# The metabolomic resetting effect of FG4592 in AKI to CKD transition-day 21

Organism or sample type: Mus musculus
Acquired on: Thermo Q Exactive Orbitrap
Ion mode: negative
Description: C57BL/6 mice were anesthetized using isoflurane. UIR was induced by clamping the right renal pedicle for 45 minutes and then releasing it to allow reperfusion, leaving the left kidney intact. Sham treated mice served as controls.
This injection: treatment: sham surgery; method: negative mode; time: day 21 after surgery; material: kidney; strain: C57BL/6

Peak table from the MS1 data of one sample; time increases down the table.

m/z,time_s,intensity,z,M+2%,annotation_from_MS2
130.086,220,1.1e6,-,-,
134.893,221,1.3e6,-,-,
158.977,222,4.4e6,-,-,
89.023,222,2.8e6,-,-,
134.893,222,1.0e6,-,-,
130.086,224,1.1e6,-,-,
194.905,228,2.2e6,-,-,
116.927,228,1.1e6,-,-,
174.955,228,1.0e6,-,-,
128.034,229,2.0e6,1,-,
89.023,229,2.9e6,-,-,
158.977,231,4.1e6,-,-,
130.086,231,1.1e6,-,-,
158.977,237,4.0e6,-,-,
282.085,237,2.7e6,-,-,
130.086,237,1.1e6,-,-,
116.927,240,1.0e6,-,-,
128.034,241,2.1e6,1,-,
103.039,241,1.8e6,-,-,C4H7O3-
158.977,243,3.8e6,-,-,
103.039,243,1.8e6,1,-,C4H7O3-
128.034,249,1.9e6,-,-,
134.046,249,1.4e6,-,-,
130.086,249,9.9e5,-,-,
128.034,251,1.9e6,-,-,
130.086,251,9.7e5,-,-,
89.023,252,2.4e6,-,-,
103.039,256,1.8e6,-,-,C4H7O3-
134.046,256,1.7e6,1,-,
130.086,256,9.8e5,-,-,
130.086,258,9.4e5,-,-,
103.039,258,1.7e6,-,-,C4H7O3-
103.039,260,1.7e6,-,-,C4H7O3-
130.086,260,9.7e5,-,-,
130.086,263,9.5e5,-,-,
130.086,265,1.0e6,-,-,
103.039,265,2.0e6,-,-,C4H7O3-
128.034,265,2.0e6,-,-,C5H6NO3-
101.023,265,9.6e5,-,-,
89.023,270,2.6e6,-,-,
